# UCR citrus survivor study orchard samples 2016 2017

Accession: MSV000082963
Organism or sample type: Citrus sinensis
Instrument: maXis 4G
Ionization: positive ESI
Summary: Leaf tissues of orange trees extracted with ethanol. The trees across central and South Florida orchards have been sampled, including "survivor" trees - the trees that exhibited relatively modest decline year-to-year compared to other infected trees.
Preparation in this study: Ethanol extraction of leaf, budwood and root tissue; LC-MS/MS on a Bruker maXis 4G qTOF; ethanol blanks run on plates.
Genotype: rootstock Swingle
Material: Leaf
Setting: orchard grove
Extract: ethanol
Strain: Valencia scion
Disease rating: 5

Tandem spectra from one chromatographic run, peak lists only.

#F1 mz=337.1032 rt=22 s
peaks = [(224.8610,56),(233.1070,59),(234.9500,85),(237.9381,85),(244.9381,94),(258.8927,74),(270.9512,47),(273.8641,68),(276.9113,112),(282.8897,47),(284.9001,71),(287.0740,100),(288.8914,80),(290.7073,47),(290.8778,56),(291.3554,65),(292.7464,53),(294.9200,56),(296.9270,94),(298.8912,97),(299.9678,50),(337.0989,999)]

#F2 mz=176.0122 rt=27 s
peaks = [(125.0002,149),(138.9476,165),(150.0159,198),(152.9543,256),(152.9933,198),(154.0578,322),(156.9585,99),(158.0023,198),(158.9660,149),(165.9990,248),(176.0128,999)]

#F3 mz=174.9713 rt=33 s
peaks = [(111.0214,141),(132.0004,82),(143.9817,223),(146.0149,64),(156.9595,177),(172.0242,132),(174.9713,999)]

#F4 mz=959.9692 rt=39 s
peaks = [(229.9234,83),(341.9385,91),(413.9366,91),(458.9395,83),(543.9418,91),(554.0033,95),(601.9285,210),(664.6548,87),(675.9485,153),(677.9819,87),(678.9835,91),(695.7060,124),(721.6570,91),(756.8466,111),(764.0119,103),(790.0169,186),(856.6288,111),(922.0134,867),(922.2803,99),(946.0475,87),(958.0156,153),(959.9744,999)]

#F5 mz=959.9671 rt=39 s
peaks = [(247.9289,90),(433.9432,100),(453.9592,64),(507.5081,77),(543.9539,90),(556.7862,90),(565.9614,177),(586.6852,103),(610.6674,67),(677.9792,209),(686.6936,64),(704.7527,64),(753.6710,77),(773.9138,67),(789.9901,177),(921.9175,80),(922.0038,604),(940.8529,87),(940.9694,74),(957.8763,80),(957.9956,90),(959.9670,999)]

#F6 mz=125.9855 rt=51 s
peaks = [(84.9589,999),(102.9635,140),(116.0352,51)]

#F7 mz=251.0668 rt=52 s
peaks = [(129.1345,455),(130.1388,366),(172.9217,233),(177.0554,244),(181.9416,255),(183.0678,222),(198.9184,222),(198.9568,300),(201.0028,333),(216.9280,355),(217.9367,222),(234.9467,999),(235.0806,277),(238.9134,311)]

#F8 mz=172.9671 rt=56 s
peaks = [(84.9579,999),(125.9889,952),(132.9028,176),(138.9518,353),(143.9858,212),(146.0010,200),(150.0164,259),(157.0246,259),(162.0052,529)]

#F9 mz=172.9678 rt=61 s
peaks = [(84.9553,585),(96.9938,356),(97.0087,356),(125.9823,436),(130.9653,126),(133.9776,585),(142.9843,253),(143.0188,241),(143.9947,781),(148.0077,276),(150.0092,999),(153.9533,356),(154.0934,425),(156.1079,276),(162.0085,367),(163.0075,310)]

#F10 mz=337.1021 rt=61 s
peaks = [(108.0378,137),(111.0543,83),(182.8798,121),(205.9251,46),(220.9249,146),(259.9139,50),(276.9018,175),(276.9279,67),(278.1039,75),(294.9179,96),(297.0861,154),(312.9215,58),(314.9317,117),(329.8936,125),(337.1003,999)]

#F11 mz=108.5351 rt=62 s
peaks = [(77.9738,114),(86.0061,117),(87.0043,999),(96.0089,237),(97.0272,77)]

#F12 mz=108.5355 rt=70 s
peaks = [(87.0052,267),(96.0084,405),(97.5126,125),(98.5105,999),(98.9980,47)]

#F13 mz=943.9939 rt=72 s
peaks = [(259.0993,78),(454.9373,78),(507.5092,101),(516.5071,133),(532.7693,92),(534.9235,115),(594.5967,105),(626.7128,101),(682.1780,82),(698.6584,78),(712.6891,225),(715.7073,87),(759.0878,128),(772.6611,78),(797.6685,124),(827.7587,78),(829.8646,73),(830.6490,73),(867.6113,78),(902.0302,69),(941.4690,78),(943.9942,999)]

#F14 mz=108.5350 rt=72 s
peaks = [(77.0014,380),(87.0038,999),(96.0133,340),(104.0012,380)]

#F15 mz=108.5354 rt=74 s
peaks = [(82.0126,379),(86.0049,787),(87.0032,333),(95.0313,500),(96.0101,999),(99.0177,454)]

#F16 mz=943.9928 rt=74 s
peaks = [(426.4227,103),(498.1422,50),(628.7229,50),(636.7052,53),(643.2942,137),(644.7632,48),(653.7095,55),(663.6321,58),(689.7336,58),(691.7392,53),(708.6647,53),(717.7938,53),(731.6774,53),(736.5344,48),(787.5612,58),(795.1811,48),(796.1351,92),(800.1299,58),(805.0858,63),(818.4851,79),(883.1682,48),(943.9946,999)]

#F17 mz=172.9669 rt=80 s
peaks = [(84.9585,108),(122.0186,122),(122.9767,80),(125.9850,52),(131.9139,108),(132.0015,146),(133.9791,174),(142.9825,306),(148.0139,99),(148.0456,108),(150.0122,999),(151.9408,104),(156.9596,132),(161.0320,118),(170.0437,254),(172.9680,132)]

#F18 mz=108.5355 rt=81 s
peaks = [(80.0602,519),(87.0023,922),(96.0087,999),(99.0103,653)]

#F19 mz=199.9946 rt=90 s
peaks = [(82.0727,92),(125.0046,87),(126.9803,58),(134.9426,92),(140.9584,97),(142.9751,77),(148.9727,92),(157.9625,111),(158.9645,130),(168.0337,135),(175.0194,154),(175.9731,140),(176.0143,372),(176.9268,106),(176.9799,275),(178.0194,68),(194.0441,125),(194.9880,497),(199.9953,999)]

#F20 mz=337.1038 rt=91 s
peaks = [(196.8901,66),(205.8709,54),(207.1697,85),(232.9240,57),(242.9232,60),(254.8673,57),(274.8934,39),(277.1770,66),(277.8972,54),(289.9849,85),(291.0614,45),(294.9106,54),(295.1135,57),(295.9198,145),(309.9033,54),(312.9254,51),(314.9163,51),(324.3730,63),(330.9373,54),(337.1034,999)]

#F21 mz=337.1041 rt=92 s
peaks = [(117.9939,50),(185.1005,66),(210.9875,76),(234.9406,40),(239.9849,73),(258.8936,119),(275.9844,76),(276.9052,106),(278.0835,36),(285.7345,50),(288.9940,116),(289.2843,40),(293.0757,83),(294.9140,99),(296.9097,83),(309.0171,79),(312.8927,53),(312.9273,172),(317.8767,96),(321.3780,129),(330.9062,43),(337.1039,999)]

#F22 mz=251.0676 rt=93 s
peaks = [(120.9853,103),(133.9668,69),(176.0141,60),(182.9337,81),(198.9280,180),(200.9866,69),(204.0102,64),(208.9402,81),(209.9193,167),(216.0287,154),(216.9385,150),(230.9684,77),(234.9142,90),(234.9505,81),(237.9623,111),(246.9938,81),(248.9465,81),(251.0712,999)]

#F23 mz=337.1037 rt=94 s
peaks = [(198.9586,45),(228.9780,40),(251.8968,31),(254.0862,52),(255.8837,47),(266.9482,38),(275.0166,47),(294.9212,69),(308.9037,54),(312.9179,65),(313.0265,67),(313.9090,33),(314.1404,36),(314.9247,47),(317.2530,29),(319.0562,36),(320.8659,36),(321.8866,72),(331.0777,33),(337.1051,999)]

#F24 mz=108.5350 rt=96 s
peaks = [(87.0025,999),(95.0110,200),(96.0141,356),(99.9483,200)]

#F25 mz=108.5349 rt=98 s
peaks = [(87.0030,999),(92.0499,380),(95.0108,408),(100.1189,155),(105.0113,338)]

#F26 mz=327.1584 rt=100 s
peaks = [(155.0849,99),(156.0519,121),(200.9453,134),(210.0759,143),(216.0753,112),(217.0488,99),(227.7522,87),(230.0925,108),(231.1055,134),(239.0685,195),(242.9933,143),(249.0578,130),(257.0817,82),(259.0924,87),(271.0949,91),(281.0982,125),(285.1118,177),(294.9250,134),(297.2565,130),(298.1052,151),(312.9356,108),(327.1544,999)]

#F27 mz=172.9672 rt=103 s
peaks = [(102.9686,126),(113.9655,97),(125.9863,248),(132.0033,76),(133.0075,67),(137.0928,55),(138.9870,118),(142.9867,88),(143.9932,76),(148.9728,80),(148.9984,151),(149.9777,76),(150.0112,999),(155.0730,122),(156.9605,84),(162.0054,248),(170.0438,80),(172.9642,109)]

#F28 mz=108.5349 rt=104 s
peaks = [(78.9955,301),(85.9997,479),(87.0086,999),(96.0081,821),(98.9983,520),(103.9938,356)]

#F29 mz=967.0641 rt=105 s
peaks = [(158.9593,50),(248.9159,52),(386.8466,58),(406.4011,44),(453.9468,67),(615.3018,58),(677.9688,73),(710.7765,44),(739.2944,73),(789.9921,133),(869.1218,50),(881.6281,44),(922.0156,999),(923.0108,262),(923.0886,47),(924.0331,58)]

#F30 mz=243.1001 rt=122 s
peaks = [(88.9493,52),(128.0628,86),(159.0393,48),(173.0596,90),(176.9851,118),(182.0668,100),(185.0508,59),(187.0386,38),(187.0740,62),(189.0551,432),(190.0603,111),(199.0391,73),(201.0482,283),(201.0803,90),(202.0498,93),(212.0856,86),(213.0504,100),(216.0852,111),(218.0745,69),(220.0936,76),(239.9361,138),(243.0977,999)]

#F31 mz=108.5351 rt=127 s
peaks = [(86.0253,400),(87.0019,849),(88.0212,316),(96.0078,999),(103.9973,500)]

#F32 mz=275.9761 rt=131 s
peaks = [(84.9597,79),(198.9589,119),(203.1068,76),(204.0415,76),(208.9223,86),(211.9835,122),(216.9684,310),(229.0447,102),(229.0781,228),(229.9855,86),(234.9086,109),(234.9496,999),(236.9472,96),(240.9543,76),(248.0090,76),(248.9392,82),(252.9605,409),(257.9670,247),(258.0967,115),(266.0704,158),(270.9520,73),(274.1288,86)]

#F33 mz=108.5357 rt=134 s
peaks = [(78.9934,213),(82.9949,149),(87.0045,531),(96.0095,999),(98.0129,156)]

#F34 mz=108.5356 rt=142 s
peaks = [(87.0034,999),(96.0035,535),(99.0132,482)]

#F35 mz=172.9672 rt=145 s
peaks = [(84.9577,72),(102.9669,113),(118.9819,86),(122.0212,104),(125.9823,145),(128.0751,118),(130.0067,81),(130.0330,140),(131.9979,163),(143.9978,217),(145.9717,118),(148.0488,118),(149.9394,90),(149.9861,86),(150.0100,999),(150.1490,50),(170.0422,104)]

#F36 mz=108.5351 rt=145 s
peaks = [(86.0036,582),(87.0013,999),(95.9967,330),(96.0675,126)]

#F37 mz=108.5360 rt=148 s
peaks = [(87.0059,583),(87.0450,749),(95.0111,916),(96.0090,999),(99.0026,555)]

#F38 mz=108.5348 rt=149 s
peaks = [(87.0044,431),(95.0149,238),(96.0078,999),(98.9971,183),(105.0142,257)]

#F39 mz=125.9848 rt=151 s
peaks = [(84.9597,999),(85.9618,90),(102.9717,511),(110.0555,128),(122.0139,123),(124.0873,118)]

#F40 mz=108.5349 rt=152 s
peaks = [(87.0032,235),(96.0075,103),(97.5137,99),(98.5104,999)]

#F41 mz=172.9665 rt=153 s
peaks = [(125.9861,109),(131.9676,84),(149.0182,102),(150.0126,999),(152.9486,60),(159.0933,56),(162.0058,91),(164.9841,168)]

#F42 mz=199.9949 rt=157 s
peaks = [(106.9912,130),(123.0818,102),(125.0017,157),(132.9520,74),(140.9660,136),(143.0339,92),(157.9983,247),(158.9754,77),(159.9650,92),(174.9643,133),(175.9744,166),(176.0124,287),(176.9849,204),(177.0570,96),(181.9847,130),(184.0674,74),(192.9833,74),(194.0589,102),(194.9812,74),(197.0573,68),(198.0642,102),(199.9982,999)]

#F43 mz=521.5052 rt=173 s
peaks = [(230.9213,94),(267.0409,147),(271.2333,94),(303.8691,98),(307.9514,162),(324.8838,98),(330.3406,136),(331.9778,124),(339.9311,90),(347.8571,106),(358.3560,98),(370.9637,94),(442.4879,305),(451.4863,102),(455.4785,143),(492.3637,113),(498.4911,999),(499.0052,185),(507.4975,238),(508.5017,113),(510.0023,102),(514.2990,106)]

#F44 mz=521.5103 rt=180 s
peaks = [(206.9748,105),(227.9238,109),(283.0977,122),(285.8448,155),(336.9501,168),(341.0335,143),(342.9082,105),(404.4867,126),(410.8585,193),(447.8806,176),(448.8161,143),(471.4751,105),(477.3914,118),(495.7005,151),(498.4879,466),(499.2206,113),(502.1746,139),(507.4954,999),(507.9926,109),(510.0118,260),(519.0061,160),(519.0395,126)]

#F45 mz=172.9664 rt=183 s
peaks = [(80.9915,122),(88.0118,102),(122.0558,77),(130.0397,102),(131.0128,147),(132.0039,90),(143.9951,106),(148.0457,147),(149.0131,73),(149.9406,82),(150.0111,999),(151.9815,98),(152.9588,106),(159.0574,86),(162.0039,122),(167.9602,94),(168.0183,73),(168.9268,98),(170.0370,118)]

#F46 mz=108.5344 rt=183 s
peaks = [(87.0017,118),(98.5116,999)]

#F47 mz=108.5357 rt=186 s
peaks = [(81.0321,242),(87.0027,666),(96.0074,999)]

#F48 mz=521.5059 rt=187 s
peaks = [(170.9759,159),(251.9216,183),(259.0944,140),(265.0788,323),(310.8777,130),(320.7161,121),(321.9296,265),(366.9057,135),(378.8356,135),(395.4876,174),(416.8568,121),(446.2309,154),(451.4846,159),(463.4837,140),(464.8310,179),(481.1573,121),(489.4851,154),(499.0021,150),(507.4998,999),(509.9770,174),(518.0132,154),(519.0045,261)]

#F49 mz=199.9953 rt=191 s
peaks = [(106.9925,220),(116.9741,166),(135.0877,89),(155.9678,93),(158.0043,185),(158.9622,247),(161.0219,112),(170.0787,93),(171.0578,93),(172.9927,89),(174.9556,112),(175.9767,355),(176.0097,386),(176.0401,320),(176.9729,343),(179.0188,112),(185.0467,324),(189.0553,100),(190.9626,96),(194.9879,120),(197.0592,139),(199.9935,999)]

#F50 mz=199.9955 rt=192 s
peaks = [(97.9679,141),(123.9473,145),(124.9985,150),(134.9877,110),(140.9348,141),(140.9599,97),(158.0021,682),(158.9510,97),(158.9736,92),(174.9720,97),(176.0107,269),(176.0462,154),(176.9745,374),(181.9897,136),(185.0471,145),(192.9630,106),(192.9828,110),(193.9851,88),(194.0181,92),(195.9911,97),(198.0515,114),(199.9944,999)]

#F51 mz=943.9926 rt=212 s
peaks = [(469.9017,97),(489.2653,155),(550.2341,136),(585.6818,107),(586.6682,150),(611.2766,107),(622.7305,136),(628.6993,107),(630.8839,131),(643.3395,131),(685.1769,160),(722.6954,116),(729.8931,136),(731.6992,112),(732.7641,107),(772.2067,97),(814.6976,102),(830.7242,92),(833.7728,116),(856.3275,92),(870.6274,165),(943.9851,999)]

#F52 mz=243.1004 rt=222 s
peaks = [(81.0675,90),(105.0312,66),(115.0518,103),(128.9902,111),(131.0470,325),(134.0586,115),(137.0584,86),(145.0664,78),(157.0634,119),(161.0613,103),(164.0002,177),(172.0446,86),(189.0221,90),(189.0564,473),(201.0473,144),(210.0527,74),(213.0824,58),(215.0711,58),(215.1037,86),(222.9458,136),(230.2388,107),(243.0981,999)]

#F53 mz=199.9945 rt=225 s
peaks = [(119.0204,152),(125.0028,94),(128.0646,143),(140.9563,152),(157.9990,99),(158.9637,269),(173.9707,139),(174.9685,197),(175.9714,107),(176.0164,484),(176.0392,197),(176.9749,412),(179.0381,161),(179.9864,107),(180.0579,99),(185.0488,143),(188.0507,148),(193.9867,143),(194.0502,148),(194.9867,197),(197.9861,103),(199.9958,999)]

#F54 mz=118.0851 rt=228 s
peaks = [(97.0063,95),(118.0858,999)]

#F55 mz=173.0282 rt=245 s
peaks = [(88.0136,93),(120.9788,93),(131.0111,166),(131.9998,516),(149.0179,49),(150.0128,999),(151.0128,110),(156.0782,77),(156.9646,93),(157.9977,126),(166.9535,65),(167.0090,110),(170.0263,158),(170.0439,102)]

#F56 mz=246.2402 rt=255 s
peaks = [(90.9700,60),(131.0494,60),(144.0541,69),(160.9941,74),(168.9810,83),(177.0212,54),(187.0324,54),(188.0679,74),(189.0541,186),(210.0716,94),(211.0711,97),(228.2321,66),(229.0847,83),(230.0858,52),(230.9351,52),(234.9606,66),(246.2397,999)]

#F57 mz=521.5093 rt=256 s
peaks = [(205.0486,121),(265.0819,181),(382.8212,153),(396.8510,105),(406.9882,121),(430.7882,101),(446.3560,113),(451.4527,109),(454.7263,105),(454.8159,141),(469.8960,101),(472.8340,141),(474.8515,113),(489.9917,101),(496.9933,101),(498.4524,169),(498.4923,588),(507.5062,999),(507.9935,262),(509.9978,185),(512.8210,145),(518.5060,113)]

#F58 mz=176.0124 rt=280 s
peaks = [(78.9958,820),(103.0221,897),(143.9448,564),(151.0137,615),(153.9768,999),(157.9983,513),(159.9513,436),(160.2011,666),(160.9698,513),(161.1824,307),(161.9007,538),(170.0337,589),(174.0490,846)]

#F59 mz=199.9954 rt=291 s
peaks = [(106.9893,83),(124.9917,87),(131.0034,87),(134.9860,83),(147.0156,241),(157.9747,117),(157.9982,254),(158.9601,166),(159.0775,87),(167.0304,129),(174.9853,150),(176.0150,341),(176.9840,171),(178.9745,304),(181.9802,87),(185.0560,108),(187.7788,162),(187.9832,117),(193.9843,179),(194.9805,112),(196.9800,87),(199.9939,999)]

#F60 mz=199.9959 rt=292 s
peaks = [(106.9887,92),(109.0962,161),(114.9411,96),(114.9737,87),(123.9725,83),(140.9628,79),(158.0026,266),(158.9690,118),(168.0355,118),(169.0854,100),(175.9717,166),(176.0127,201),(176.9479,109),(176.9748,724),(181.9831,166),(194.0501,131),(194.9853,179),(197.0565,183),(198.0556,122),(199.9973,999)]

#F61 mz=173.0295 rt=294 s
peaks = [(84.9633,90),(116.1078,90),(116.9332,94),(122.0175,140),(128.0647,82),(131.0540,86),(131.9279,78),(132.0003,90),(133.9253,74),(145.1053,109),(149.9441,74),(150.0146,999),(155.0548,98),(161.0313,117),(167.9438,117),(170.0445,371)]

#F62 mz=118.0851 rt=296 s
peaks = [(94.9402,71),(116.4996,82),(118.0844,999)]

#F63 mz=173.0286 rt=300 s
peaks = [(82.0237,116),(88.0130,153),(130.9928,125),(131.9305,102),(131.9929,97),(132.8968,120),(149.9405,92),(150.0133,999),(156.9617,120),(161.0372,116),(168.0262,171),(170.0431,97)]
